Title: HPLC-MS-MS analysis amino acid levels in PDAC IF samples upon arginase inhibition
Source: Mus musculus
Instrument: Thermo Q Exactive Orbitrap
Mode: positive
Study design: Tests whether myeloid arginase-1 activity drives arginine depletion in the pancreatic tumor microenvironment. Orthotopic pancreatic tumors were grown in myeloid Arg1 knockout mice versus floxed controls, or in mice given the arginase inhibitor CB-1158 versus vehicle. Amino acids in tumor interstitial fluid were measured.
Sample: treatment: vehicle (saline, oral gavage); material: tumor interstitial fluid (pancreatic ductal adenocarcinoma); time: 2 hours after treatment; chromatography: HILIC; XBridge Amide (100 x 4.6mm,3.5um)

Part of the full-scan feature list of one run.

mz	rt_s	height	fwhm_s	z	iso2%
202.994	250	6.8e4	27	-	-
267.180	250	6.4e4	6	-	-
377.214	250	6.3e4	10	-	-
372.347	250	6.2e4	10	-	-
232.191	250	6.1e4	10	-	-
200.004	250	6.1e4	25	-	-
234.917	252	5.8e5	6	-	-
294.929	252	4.9e5	19	-	-
301.284	252	3.6e5	9	1	-
96.922	252	3.4e5	33	-	-
329.316	252	3.1e5	9	1	-
114.893	252	2.8e5	22	-	-
393.187	252	2.5e5	10	1	-
376.931	252	1.7e5	16	-	-
459.487	252	1.3e5	6	-	-
279.646	252	1.3e5	7	-	-
236.915	252	1.2e5	6	-	-
104.107	252	9.4e4	9	-	-
211.273	252	9.1e4	9	-	-
392.905	252	8.5e4	9	-	-
182.026	252	8.3e4	20	-	-
379.248	252	7.4e4	7	-	-
184.045	252	7.2e4	29	-	-
252.229	252	6.0e4	7	-	-
421.239	252	4.6e4	7	-	-
240.065	253	2.7e5	16	-	-
288.300	253	2.1e5	9	-	-
225.072	253	1.8e5	19	-	-
158.012	253	1.5e5	20	-	-
163.133	253	9.7e4	22	-	-
263.031	253	7.7e4	13	-	-
180.044	253	5.9e4	13	-	-
156.984	253	5.6e4	12	-	-
316.331	253	5.6e4	9	-	-
337.144	253	5.5e4	28	-	-
112.112	253	4.7e4	9	-	-
150.058	253	3.7e4	56	-	-
206.077	255	6.4e5	17	1	13
339.017	255	2.3e5	10	-	-
129.138	255	1.9e5	10	-	-
262.201	255	1.7e5	20	-	-
224.088	255	1.3e5	19	-	-
218.033	255	1.1e5	17	-	-
124.024	255	8.7e4	20	-	-
290.243	255	7.1e4	16	-	-
226.048	255	6.9e4	20	-	-
282.013	255	4.5e4	14	-	-
254.961	255	4.4e4	10	-	-
319.981	255	4.2e4	6	-	-
188.175	255	4.1e4	18	-	-
196.952	256	3.8e5	19	-	-
146.019	256	2.3e5	33	-	-
185.021	256	2.3e5	20	-	-
379.172	256	2.2e5	25	-	-
166.051	256	2.0e5	17	-	-
297.991	256	2.0e5	13	-	-
139.018	256	1.5e5	20	-	-
198.010	256	1.4e5	20	-	-
170.129	256	1.3e5	36	-	-
213.934	256	1.2e5	16	-	-
215.223	256	1.2e5	9	-	-
323.040	256	1.1e5	13	-	-
206.027	256	9.9e4	16	-	-
354.941	256	9.1e4	10	-	-
296.927	256	9.1e4	20	-	-
98.975	256	8.3e4	13	-	-
379.993	256	6.7e4	9	-	-
436.943	256	5.4e4	9	-	-
203.183	256	5.0e4	54	-	-
254.911	256	4.7e4	13	-	-
139.988	256	4.6e4	26	-	-
247.004	256	4.3e4	16	-	-
232.913	256	4.2e4	12	-	-
420.968	256	3.5e4	10	-	-
157.974	256	3.2e4	22	-	-
214.943	256	3.2e4	7	-	-
278.955	258	4.9e5	19	1	9
200.996	258	3.9e5	33	-	-
183.061	258	3.6e5	22	1	17
199.999	258	3.5e5	33	-	-
335.146	258	2.6e5	26	1	-
262.981	258	1.5e5	19	-	-
360.958	258	1.1e5	19	-	-
338.966	258	5.7e4	12	-	-
216.027	258	5.6e4	22	-	-
197.960	258	5.4e4	10	-	-
158.165	258	5.0e4	36	-	-
289.162	258	4.9e4	20	-	-
363.198	258	4.5e4	25	-	-
230.916	258	4.4e4	22	-	-
175.001	258	3.8e4	22	-	-
215.931	258	3.5e4	19	-	-
139.086	258	3.2e4	48	-	-
264.975	258	3.1e4	13	-	-
104.992	259	6.1e5	41	-	-
122.964	259	8.7e4	39	-	-
257.233	259	3.6e4	10	-	-
88.076	260	1.6e5	69	-	-
75.044	262	4.6e4	25	-	-
209.138	262	3.1e4	25	-	-
117.113	263	2.9e5	44	-	-
153.090	263	2.5e5	34	-	-
158.154	263	1.7e5	51	-	-
301.223	263	7.2e4	26	-	-
335.110	263	5.3e4	25	-	-
146.980	265	1.9e5	99	-	-
319.172	265	1.4e5	22	-	-
129.102	265	1.2e5	67	-	-
155.087	265	8.4e4	32	-	-
250.201	265	6.8e4	16	-	-
213.847	265	6.4e4	31	-	-
259.213	265	4.4e4	22	-	-
240.953	265	4.4e4	21	-	-
98.071	265	4.3e4	45	-	-
106.086	265	4.3e4	50	-	-
110.060	265	4.1e4	48	-	-
405.209	265	3.8e4	34	-	-
342.151	265	3.4e4	19	-	-
275.110	265	2.9e4	13	-	-
124.087	266	6.3e5	47	-	-
291.120	266	2.3e5	23	1	-
275.146	266	1.7e5	20	-	-
184.181	266	1.5e5	48	-	-
184.003	266	1.5e5	42	-	-
116.107	266	1.0e5	51	-	-
60.064	266	7.4e4	50	-	-
192.230	266	7.0e4	38	-	-
245.115	266	5.7e4	51	-	-
319.136	266	4.8e4	19	-	-
192.143	266	4.8e4	10	-	-
379.136	266	4.4e4	20	-	-
248.185	266	4.3e4	31	-	-
225.189	266	3.6e4	48	-	-
216.908	266	3.3e4	29	-	-
125.107	266	2.9e4	41	-	-
225.029	268	2.6e5	44	-	-
192.166	268	1.8e5	26	-	-
114.091	268	1.8e5	54	-	-
290.127	268	1.7e5	18	-	-
253.164	268	8.3e4	25	-	-
193.157	268	7.9e4	40	-	-
291.084	268	4.1e4	20	-	-
314.180	268	3.4e4	23	-	-
311.217	268	3.1e4	15	-	-
128.107	268	2.9e4	45	-	-
314.217	269	2.2e5	32	-	-
270.191	269	1.3e5	25	-	-
192.147	269	1.0e5	18	-	-
175.152	269	5.5e4	41	-	-
257.935	269	3.7e4	23	-	-
139.123	269	3.3e4	45	-	-
476.306	271	3.0e5	19	1	-
192.150	271	2.9e5	18	-	-
497.235	271	2.7e5	31	1	-
206.982	271	1.0e5	21	-	-
191.008	271	9.6e4	20	-	-
197.873	271	6.8e4	31	-	-
192.129	271	5.8e4	22	-	-
481.261	271	4.2e4	28	-	-
282.850	271	4.2e4	38	-	-
170.117	271	2.9e4	44	-	-
453.209	272	4.9e5	19	1	6
192.144	272	6.5e4	15	-	-
192.189	272	5.7e4	18	-	-
138.091	272	5.0e4	38	-	-
433.203	272	3.0e4	35	-	-
409.182	274	7.1e5	19	1	6
388.253	274	5.6e5	23	1	-
432.279	274	4.2e5	19	1	-
349.182	274	2.1e5	19	1	-
393.209	274	1.3e5	16	-	-
493.204	274	8.7e4	23	-	-
437.235	274	8.1e4	18	-	-
233.201	274	6.5e4	29	-	-
477.230	274	5.1e4	23	-	-
280.096	274	3.5e4	51	-	-
199.870	274	3.4e4	28	-	-
284.954	274	3.2e4	34	-	-
139.050	274	3.2e4	44	-	-
215.845	274	3.1e4	32	-	-
473.264	275	7.0e5	6	1	-
434.312	275	1.9e5	6	-	-
453.166	275	1.6e5	6	-	-
445.232	275	1.2e5	6	-	-
345.231	275	1.2e5	35	-	-
130.159	275	8.6e4	57	-	-
192.250	275	8.2e4	40	-	-
449.178	275	6.7e4	20	-	-
390.320	275	4.8e4	6	-	-
192.139	275	4.6e4	25	-	-
192.192	275	3.5e4	23	-	-
405.151	275	2.9e4	22	-	-
82.945	277	4.5e4	26	-	-
121.974	277	4.1e4	34	-	-
305.156	278	5.0e5	19	1	-
341.227	278	5.6e4	19	-	-
181.899	278	4.4e4	38	-	-
491.298	278	4.3e4	13	-	-
316.796	278	3.1e4	22	-	-
277.104	280	6.3e5	32	-	-
